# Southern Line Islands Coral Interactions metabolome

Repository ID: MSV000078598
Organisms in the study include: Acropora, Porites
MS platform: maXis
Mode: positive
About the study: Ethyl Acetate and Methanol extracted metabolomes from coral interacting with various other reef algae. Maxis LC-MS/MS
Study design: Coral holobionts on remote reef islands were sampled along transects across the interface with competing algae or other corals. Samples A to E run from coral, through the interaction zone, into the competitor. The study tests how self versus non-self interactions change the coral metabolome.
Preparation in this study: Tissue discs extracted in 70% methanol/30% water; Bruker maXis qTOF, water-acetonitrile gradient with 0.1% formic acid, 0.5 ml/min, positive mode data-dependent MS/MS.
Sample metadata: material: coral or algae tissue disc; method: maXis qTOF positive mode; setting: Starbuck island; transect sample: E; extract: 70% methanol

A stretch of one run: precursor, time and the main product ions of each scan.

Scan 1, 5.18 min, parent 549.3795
ion at 115.0056, 75
ion at 115.9571, 73
ion at 226.9432, 53
ion at 245.9947, 50
ion at 288.0572, 65
ion at 327.2339, 77
ion at 341.1650, 63
ion at 367.1627, 58
ion at 375.8323, 50
ion at 383.8501, 62
ion at 386.4711, 82
ion at 402.8275, 63
ion at 408.8539, 48
ion at 412.8518, 50
ion at 416.0244, 65
ion at 420.8081, 77
ion at 425.0896, 68
ion at 435.3938, 75
ion at 448.8312, 62
ion at 450.0717, 100
ion at 452.7612, 75
ion at 458.8375, 60
ion at 478.7673, 73
ion at 484.8311, 72
ion at 493.1272, 73
ion at 513.8527, 52
ion at 523.3436, 50
ion at 549.3811, 50

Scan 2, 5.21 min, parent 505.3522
ion at 120.1526, 10
ion at 193.1189, 12
ion at 203.9200, 11
ion at 216.9983, 14
ion at 246.1197, 13
ion at 249.1107, 13
ion at 289.0006, 14
ion at 295.1982, 11
ion at 304.8821, 12
ion at 331.0218, 14
ion at 334.7913, 10
ion at 355.6532, 15
ion at 359.8317, 12
ion at 390.8503, 14
ion at 403.2473, 12
ion at 410.8446, 8
ion at 412.8318, 10
ion at 442.3027, 12
ion at 445.2503, 11
ion at 446.8281, 14
ion at 446.8644, 9
ion at 463.1753, 11
ion at 464.8344, 10
ion at 466.8793, 9
ion at 476.1669, 9
ion at 486.2611, 11
ion at 486.5508, 14
ion at 503.3180, 100

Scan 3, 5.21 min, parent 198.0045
ion at 104.9988, 12
ion at 106.9864, 23
ion at 116.9799, 35
ion at 120.9520, 61
ion at 122.9447, 30
ion at 134.9386, 30
ion at 136.9393, 30
ion at 138.9615, 56
ion at 140.9581, 29
ion at 141.9618, 26
ion at 147.0144, 31
ion at 155.0364, 35
ion at 156.9405, 34
ion at 156.9604, 100
ion at 158.9315, 36
ion at 158.9691, 34
ion at 174.9717, 83
ion at 175.9759, 20
ion at 176.9834, 28
ion at 195.9198, 25

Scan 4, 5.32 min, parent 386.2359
ion at 49.0000, 33
ion at 109.0965, 33
ion at 119.0837, 37
ion at 124.1294, 34
ion at 124.9623, 31
ion at 138.9637, 46
ion at 140.0000, 37
ion at 154.9917, 40
ion at 164.9210, 32
ion at 183.0672, 50
ion at 184.0761, 34
ion at 201.0798, 100
ion at 202.0812, 36
ion at 219.0926, 100
ion at 236.0121, 41
ion at 237.1028, 75
ion at 238.1051, 36
ion at 243.0536, 36
ion at 258.0671, 34
ion at 260.1091, 39
ion at 262.0776, 34
ion at 262.1180, 38
ion at 274.1432, 46
ion at 277.9228, 39
ion at 291.1598, 41
ion at 299.8913, 44
ion at 336.8884, 38
ion at 363.0631, 33

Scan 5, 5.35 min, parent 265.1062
ion at 96.9955, 9
ion at 102.9934, 15
ion at 112.9932, 17
ion at 123.0805, 18
ion at 133.0222, 15
ion at 134.9505, 15
ion at 141.0951, 18
ion at 152.9453, 11
ion at 154.9297, 18
ion at 176.0604, 15
ion at 183.0677, 18
ion at 193.0358, 13
ion at 198.9371, 20
ion at 201.0803, 34
ion at 201.2231, 9
ion at 203.1135, 21
ion at 207.0268, 19
ion at 219.0915, 100
ion at 234.9461, 16
ion at 237.1030, 47
ion at 238.9596, 18
ion at 244.9002, 11
ion at 245.0653, 4
ion at 252.9830, 13
ion at 260.1335, 12

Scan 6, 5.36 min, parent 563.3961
ion at 145.1212, 69
ion at 174.0406, 74
ion at 237.0925, 75
ion at 237.1231, 98
ion at 271.1097, 74
ion at 273.1026, 62
ion at 293.1395, 61
ion at 305.9253, 67
ion at 318.9768, 59
ion at 323.1887, 84
ion at 328.0443, 70
ion at 337.1001, 61
ion at 352.1743, 59
ion at 376.0714, 67
ion at 379.2159, 66
ion at 399.0453, 66
ion at 402.8713, 69
ion at 414.8437, 77
ion at 439.3228, 77
ion at 452.0159, 62
ion at 457.9807, 87
ion at 458.8330, 59
ion at 460.2367, 62
ion at 475.2200, 70
ion at 477.1832, 67
ion at 477.2440, 67
ion at 523.2659, 69
ion at 526.3071, 100

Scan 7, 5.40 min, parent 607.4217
ion at 185.0754, 61
ion at 226.9042, 92
ion at 236.0884, 55
ion at 300.0221, 86
ion at 312.8640, 59
ion at 321.1703, 57
ion at 337.2354, 65
ion at 379.1733, 86
ion at 416.9504, 84
ion at 430.4120, 100
ion at 431.3043, 76
ion at 434.9660, 90
ion at 435.0158, 57
ion at 436.9275, 61
ion at 444.7839, 65
ion at 453.7865, 49
ion at 457.2358, 73
ion at 460.7835, 57
ion at 478.7193, 65
ion at 482.7646, 84
ion at 505.0745, 80
ion at 526.9009, 84
ion at 530.8648, 69
ion at 545.2502, 76
ion at 546.2778, 63
ion at 547.2552, 39
ion at 551.6967, 63
ion at 585.7537, 71

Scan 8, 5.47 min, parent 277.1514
ion at 105.0722, 31
ion at 118.9340, 9
ion at 121.0619, 39
ion at 142.1207, 23
ion at 160.1230, 29
ion at 176.1054, 29
ion at 177.8981, 26
ion at 183.9104, 27
ion at 189.0854, 31
ion at 191.0694, 43
ion at 191.9397, 33
ion at 192.9420, 32
ion at 198.9302, 28
ion at 198.9569, 46
ion at 217.9405, 33
ion at 225.0105, 36
ion at 234.9581, 100
ion at 234.9829, 29
ion at 235.9357, 32
ion at 252.0091, 34
ion at 252.9610, 23
ion at 254.0575, 18
ion at 261.9505, 24
ion at 270.9167, 33
ion at 273.2477, 15
ion at 275.1031, 37
ion at 275.2682, 24

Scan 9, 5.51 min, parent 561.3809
ion at 125.0381, 70
ion at 132.9880, 48
ion at 149.0948, 52
ion at 230.9821, 53
ion at 249.1203, 47
ion at 294.6858, 41
ion at 305.1743, 38
ion at 319.1552, 55
ion at 322.2097, 59
ion at 327.1840, 45
ion at 362.9270, 62
ion at 375.1309, 65
ion at 380.6792, 45
ion at 398.8076, 59
ion at 401.0604, 47
ion at 410.8732, 100
ion at 413.2529, 30
ion at 422.8280, 71
ion at 434.8588, 62
ion at 445.8598, 42
ion at 449.9035, 56
ion at 462.7988, 52
ion at 464.8692, 39
ion at 506.0957, 35
ion at 522.7708, 62
ion at 526.9795, 44
ion at 542.8047, 35
ion at 559.2122, 39

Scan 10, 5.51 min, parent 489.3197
ion at 161.0589, 75
ion at 161.1979, 79
ion at 175.9683, 74
ion at 203.0968, 77
ion at 220.9348, 67
ion at 240.9238, 54
ion at 274.9680, 79
ion at 282.1396, 82
ion at 302.0739, 54
ion at 308.9795, 100
ion at 321.8810, 56
ion at 322.8909, 91
ion at 338.8680, 65
ion at 341.0295, 74
ion at 370.8949, 86
ion at 386.9061, 54
ion at 392.8304, 86
ion at 403.2077, 88
ion at 404.8697, 54
ion at 406.0382, 63
ion at 411.8501, 58
ion at 413.2772, 72
ion at 416.8130, 61
ion at 428.8368, 68
ion at 428.8656, 54
ion at 439.8745, 75
ion at 473.2445, 53
ion at 487.4252, 56

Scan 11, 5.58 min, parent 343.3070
ion at 93.0687, 15
ion at 101.9458, 15
ion at 130.9893, 16
ion at 137.0558, 11
ion at 150.0903, 21
ion at 165.1639, 15
ion at 177.1264, 14
ion at 180.9586, 13
ion at 183.1775, 14
ion at 183.9805, 17
ion at 184.1750, 12
ion at 201.1470, 13
ion at 210.1111, 15
ion at 213.8812, 13
ion at 221.9340, 18
ion at 225.9669, 21
ion at 239.1289, 15
ion at 240.2324, 100
ion at 241.0842, 21
ion at 241.2354, 12
ion at 242.2321, 19
ion at 248.9787, 17
ion at 250.8823, 20
ion at 252.9135, 12
ion at 265.8562, 14
ion at 281.3509, 14
ion at 285.1427, 13
ion at 327.1512, 14

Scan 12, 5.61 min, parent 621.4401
ion at 135.0499, 100
ion at 158.9666, 45
ion at 171.0499, 38
ion at 219.9459, 51
ion at 253.1255, 49
ion at 299.1266, 21
ion at 325.1132, 39
ion at 351.2302, 40
ion at 353.0828, 33
ion at 385.9275, 43
ion at 386.1074, 44
ion at 391.2909, 33
ion at 408.1299, 39
ion at 428.8527, 42
ion at 431.8751, 20
ion at 432.8435, 26
ion at 436.8070, 30
ion at 456.8360, 49
ion at 498.1786, 57
ion at 500.7942, 49
ion at 520.8833, 26
ion at 546.7247, 26
ion at 548.8022, 37
ion at 579.5612, 33
ion at 588.7732, 40
ion at 612.8574, 58
ion at 613.5820, 32
ion at 615.5111, 21

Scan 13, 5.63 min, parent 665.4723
ion at 255.1496, 85
ion at 294.1660, 77
ion at 351.1292, 66
ion at 371.1432, 64
ion at 413.2601, 85
ion at 444.8592, 89
ion at 447.7310, 81
ion at 450.8233, 70
ion at 451.8170, 53
ion at 464.8596, 94
ion at 478.4317, 81
ion at 495.2639, 59
ion at 498.9560, 77
ion at 502.9250, 53
ion at 504.8819, 47
ion at 505.1279, 64
ion at 511.2253, 85
ion at 511.8511, 55
ion at 517.0380, 57
ion at 518.1655, 62
ion at 532.6775, 59
ion at 551.3132, 87
ion at 571.2440, 64
ion at 576.3453, 100
ion at 588.7051, 59
ion at 590.0580, 89
ion at 615.1453, 55
ion at 626.4169, 64

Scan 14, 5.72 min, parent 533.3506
ion at 89.0952, 43
ion at 107.9665, 62
ion at 131.0799, 75
ion at 133.9858, 44
ion at 150.0854, 77
ion at 226.0147, 74
ion at 235.1812, 54
ion at 251.0967, 51
ion at 280.9771, 61
ion at 309.0491, 100
ion at 320.1547, 84
ion at 329.0295, 62
ion at 329.0945, 56
ion at 335.1919, 67
ion at 336.9067, 56
ion at 344.3266, 52
ion at 347.7959, 74
ion at 352.1859, 39
ion at 366.0881, 61
ion at 383.9048, 48
ion at 420.2654, 59
ion at 423.0281, 64
ion at 425.8328, 49
ion at 438.9978, 75
ion at 443.2827, 89
ion at 448.8398, 41
ion at 529.8796, 56
ion at 531.2137, 39

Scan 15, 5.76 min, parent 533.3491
ion at 134.9920, 38
ion at 136.0462, 35
ion at 153.0058, 100
ion at 175.0345, 35
ion at 194.9068, 44
ion at 204.1131, 48
ion at 264.2164, 51
ion at 265.1425, 45
ion at 276.8220, 33
ion at 277.1770, 44
ion at 280.9969, 42
ion at 304.8991, 51
ion at 342.9095, 37
ion at 345.1504, 51
ion at 354.9624, 32
ion at 360.8816, 33
ion at 369.2171, 32
ion at 392.8394, 33
ion at 407.8080, 57
ion at 426.4076, 66
ion at 429.3017, 44
ion at 473.2565, 42
ion at 481.0823, 32
ion at 486.2078, 40
ion at 487.3314, 35
ion at 508.2372, 45
ion at 518.8725, 37
ion at 531.1306, 33

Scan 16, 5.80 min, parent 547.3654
ion at 55.0143, 79
ion at 103.1004, 46
ion at 135.0545, 61
ion at 150.9691, 60
ion at 186.0893, 100
ion at 232.1021, 74
ion at 274.8815, 51
ion at 286.3165, 77
ion at 288.9358, 65
ion at 307.1168, 72
ion at 319.1153, 82
ion at 321.1379, 82
ion at 350.1675, 58
ion at 377.1488, 60
ion at 377.3150, 58
ion at 379.8128, 61
ion at 388.2138, 81
ion at 391.9482, 98
ion at 395.2216, 58
ion at 396.7940, 93
ion at 411.2394, 84
ion at 419.2250, 47
ion at 434.8163, 72
ion at 437.9803, 63
ion at 449.1723, 49
ion at 459.1227, 63
ion at 535.0871, 47
ion at 545.2731, 56

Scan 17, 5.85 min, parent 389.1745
ion at 123.0826, 50
ion at 149.0241, 100
ion at 167.0363, 50
ion at 190.0937, 43
ion at 205.0013, 43
ion at 217.0919, 38
ion at 262.8659, 43
ion at 266.0735, 44
ion at 274.9278, 53
ion at 275.1721, 33
ion at 277.1533, 49
ion at 279.1177, 53
ion at 283.8466, 50
ion at 286.9670, 45
ion at 302.9595, 44
ion at 308.8774, 56
ion at 314.8773, 41
ion at 319.0586, 39
ion at 321.0953, 43
ion at 328.1453, 35
ion at 335.1443, 35
ion at 353.1985, 49
ion at 355.2250, 33
ion at 364.9387, 43
ion at 373.2860, 38
ion at 386.1658, 57
ion at 387.2259, 48
ion at 387.2734, 51

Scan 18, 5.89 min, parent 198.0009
ion at 100.9514, 19
ion at 116.9475, 20
ion at 118.9404, 31
ion at 118.9860, 14
ion at 120.9544, 100
ion at 121.1231, 33
ion at 122.0536, 33
ion at 122.9458, 21
ion at 125.0602, 26
ion at 134.9482, 30
ion at 136.9369, 18
ion at 137.0813, 32
ion at 138.9507, 55
ion at 138.9605, 69
ion at 139.9508, 15
ion at 140.9533, 23
ion at 145.0565, 31
ion at 150.9619, 30
ion at 156.9621, 50
ion at 157.9618, 8
ion at 158.9740, 18
ion at 160.9879, 20
ion at 169.0876, 31
ion at 174.9688, 50
ion at 176.9786, 31
ion at 177.1872, 15
ion at 189.0169, 24
ion at 192.9777, 28

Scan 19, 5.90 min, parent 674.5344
ion at 101.0574, 56
ion at 115.0781, 89
ion at 117.0874, 58
ion at 132.0735, 47
ion at 159.1347, 53
ion at 175.1347, 42
ion at 269.1797, 65
ion at 270.9656, 88
ion at 273.2014, 61
ion at 275.1557, 63
ion at 291.2208, 63
ion at 292.1590, 81
ion at 316.9716, 53
ion at 333.1687, 60
ion at 353.1911, 81
ion at 358.8354, 56
ion at 362.8657, 58
ion at 376.4614, 42
ion at 427.1725, 42
ion at 431.2299, 60
ion at 441.2816, 100
ion at 509.0049, 65
ion at 521.7965, 81
ion at 567.7437, 47
ion at 575.8296, 46
ion at 592.0374, 49
ion at 597.4396, 51
ion at 605.3564, 61

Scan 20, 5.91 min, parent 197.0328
ion at 106.9904, 18
ion at 108.0532, 37
ion at 112.9910, 34
ion at 116.9711, 27
ion at 119.0858, 29
ion at 120.9527, 40
ion at 134.9458, 36
ion at 135.0791, 29
ion at 135.9557, 47
ion at 137.9612, 27
ion at 138.9502, 100
ion at 139.9484, 35
ion at 139.9672, 23
ion at 140.9012, 14
ion at 140.9556, 33
ion at 143.0832, 41
ion at 145.0972, 36
ion at 146.0962, 32
ion at 156.9698, 47
ion at 158.1419, 14
ion at 158.9713, 27
ion at 169.0694, 31
ion at 174.9711, 77
ion at 175.9838, 25
ion at 176.9726, 24
ion at 183.0771, 30
ion at 189.0414, 26

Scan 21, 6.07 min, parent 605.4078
ion at 243.0632, 59
ion at 249.0952, 80
ion at 259.1749, 63
ion at 275.1165, 69
ion at 275.1990, 72
ion at 285.1396, 59
ion at 310.2192, 96
ion at 310.2437, 65
ion at 321.1245, 63
ion at 335.1667, 69
ion at 337.1628, 76
ion at 385.0370, 80
ion at 385.7911, 59
ion at 394.8507, 70
ion at 411.1395, 74
ion at 415.5096, 87
ion at 416.8292, 72
ion at 424.8235, 63
ion at 446.8354, 89
ion at 449.9457, 57
ion at 467.7875, 69
ion at 474.8045, 61
ion at 476.8103, 74
ion at 496.8874, 85
ion at 503.7432, 100
ion at 547.8242, 69
ion at 551.8425, 61
ion at 552.8108, 72

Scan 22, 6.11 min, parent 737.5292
ion at 226.9459, 67
ion at 337.2021, 90
ion at 387.8765, 61
ion at 414.9447, 94
ion at 423.1379, 69
ion at 439.2307, 100
ion at 452.7563, 69
ion at 474.0055, 61
ion at 477.8743, 82
ion at 481.1954, 80
ion at 484.7208, 57
ion at 486.7737, 80
ion at 493.1707, 65
ion at 502.7819, 49
ion at 509.0896, 53
ion at 544.1766, 71
ion at 551.0417, 73
ion at 580.3271, 98
ion at 590.7927, 84
ion at 592.2304, 78
ion at 616.0683, 69
ion at 619.9969, 73
ion at 623.7492, 43
ion at 626.7502, 75
ion at 626.9246, 57
ion at 636.8608, 78
ion at 674.7835, 90
ion at 720.9515, 49

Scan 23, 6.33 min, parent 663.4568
ion at 125.1337, 100
ion at 128.9292, 94
ion at 158.0194, 78
ion at 189.0443, 68
ion at 221.1490, 64
ion at 299.2368, 72
ion at 303.1157, 52
ion at 317.0994, 72
ion at 321.1883, 96
ion at 414.4063, 72
ion at 415.2617, 72
ion at 416.2560, 56
ion at 417.3775, 66
ion at 429.2733, 66
ion at 433.1749, 88
ion at 441.8130, 72
ion at 461.0530, 94
ion at 474.3401, 68
ion at 481.9125, 84
ion at 495.2644, 60
ion at 520.8607, 86
ion at 523.7217, 68
ion at 541.7195, 64
ion at 565.1387, 54
ion at 589.0486, 72
ion at 627.3643, 66
ion at 642.9186, 54
ion at 660.3654, 60

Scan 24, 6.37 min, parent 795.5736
ion at 46.9283, 79
ion at 107.9704, 75
ion at 173.1175, 85
ion at 175.0634, 100
ion at 225.1117, 75
ion at 259.0525, 59
ion at 270.1175, 94
ion at 279.1182, 79
ion at 282.1891, 60
ion at 287.1388, 77
ion at 335.2206, 68
ion at 366.1561, 83
ion at 375.2109, 66
ion at 455.1991, 66
ion at 464.2202, 68
ion at 469.8635, 60
ion at 525.9871, 72
ion at 530.9515, 85
ion at 543.2903, 81
ion at 548.8995, 83
ion at 561.7930, 64
ion at 589.8934, 91
ion at 639.7422, 60
ion at 654.7045, 72
ion at 664.7498, 60
ion at 676.8068, 74
ion at 688.9564, 66
ion at 774.4688, 59

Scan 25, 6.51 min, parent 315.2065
ion at 107.0892, 18
ion at 124.1181, 23
ion at 127.0758, 22
ion at 128.0604, 26
ion at 129.0601, 27
ion at 137.9612, 27
ion at 146.0793, 21
ion at 157.0637, 32
ion at 171.0821, 21
ion at 175.1503, 19
ion at 177.1341, 29
ion at 184.1126, 23
ion at 185.0969, 23
ion at 187.1129, 100
ion at 188.1121, 19
ion at 189.1262, 19
ion at 197.0773, 19
ion at 199.0156, 23
ion at 206.8920, 25
ion at 227.1349, 20
ion at 229.9059, 22
ion at 230.9422, 20
ion at 250.0190, 20
ion at 250.9734, 19
ion at 254.2031, 24
ion at 257.9485, 24
ion at 260.9171, 22
ion at 265.0906, 22

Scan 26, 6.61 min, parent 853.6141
ion at 224.9417, 84
ion at 249.1104, 73
ion at 251.1281, 100
ion at 360.2279, 100
ion at 417.1617, 77
ion at 436.7984, 64
ion at 453.9645, 41
ion at 540.5292, 89
ion at 583.0975, 55
ion at 596.2433, 100
ion at 600.7522, 61
ion at 605.7432, 66
ion at 648.9021, 66
ion at 695.8333, 70
ion at 711.2906, 82
ion at 736.9980, 70
ion at 749.9901, 70
ion at 807.9913, 52
ion at 809.2252, 95
ion at 811.0039, 98

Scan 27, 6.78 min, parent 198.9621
ion at 97.9367, 29
ion at 114.9416, 31
ion at 116.8485, 12
ion at 116.9303, 29
ion at 120.9522, 30
ion at 121.0969, 31
ion at 122.9447, 42
ion at 138.9631, 47
ion at 140.9596, 100
ion at 156.9669, 41
ion at 157.9644, 36
ion at 158.9726, 20
ion at 166.9566, 35
ion at 169.0721, 33
ion at 174.9714, 81
ion at 174.9762, 28

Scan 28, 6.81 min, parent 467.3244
ion at 109.1048, 63
ion at 177.0230, 78
ion at 177.1316, 83
ion at 178.1662, 70
ion at 180.0574, 65
ion at 198.1267, 72
ion at 204.9700, 78
ion at 220.0640, 70
ion at 253.1635, 80
ion at 256.1172, 63
ion at 269.0656, 100
ion at 279.1218, 63
ion at 291.1835, 68
ion at 311.1309, 67
ion at 314.9587, 68
ion at 359.8995, 72
ion at 365.1708, 60
ion at 368.2165, 65
ion at 372.4253, 73
ion at 378.9216, 65
ion at 388.8419, 60
ion at 398.2071, 65
ion at 416.0001, 68
ion at 419.1783, 60
ion at 430.0941, 67
ion at 431.2796, 62
ion at 432.8434, 60
ion at 452.7569, 60

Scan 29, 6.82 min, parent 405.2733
ion at 123.0407, 72
ion at 145.0636, 74
ion at 160.9879, 69
ion at 186.2415, 64
ion at 191.0362, 71
ion at 203.1050, 52
ion at 207.1098, 57
ion at 215.0557, 52
ion at 227.0811, 93
ion at 237.1079, 84
ion at 242.9170, 72
ion at 273.1422, 52
ion at 291.2446, 60
ion at 293.1259, 60
ion at 293.2077, 55
ion at 299.8842, 95
ion at 301.2127, 71
ion at 309.0804, 90
ion at 313.1633, 57
ion at 319.1511, 53
ion at 324.9875, 52
ion at 331.1990, 98
ion at 347.2466, 55
ion at 361.2751, 100
ion at 364.8171, 66
ion at 367.2236, 64
ion at 403.1871, 52
ion at 403.2263, 76

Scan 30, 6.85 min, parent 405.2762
ion at 91.0539, 70
ion at 111.0824, 100
ion at 115.0739, 70
ion at 123.0848, 77
ion at 155.1056, 77
ion at 157.0152, 79
ion at 161.0586, 95
ion at 177.1316, 65
ion at 203.1078, 65
ion at 205.1182, 79
ion at 223.0977, 60
ion at 285.1291, 54
ion at 285.1593, 72
ion at 293.2588, 72
ion at 293.8624, 63
ion at 309.2029, 74
ion at 315.0504, 86
ion at 319.1830, 75
ion at 339.2193, 95
ion at 345.2022, 72
ion at 348.1966, 54
ion at 362.0851, 77
ion at 364.2546, 54
ion at 374.0863, 82
ion at 387.2226, 58
ion at 401.0557, 61
ion at 403.1031, 63
ion at 403.3389, 84
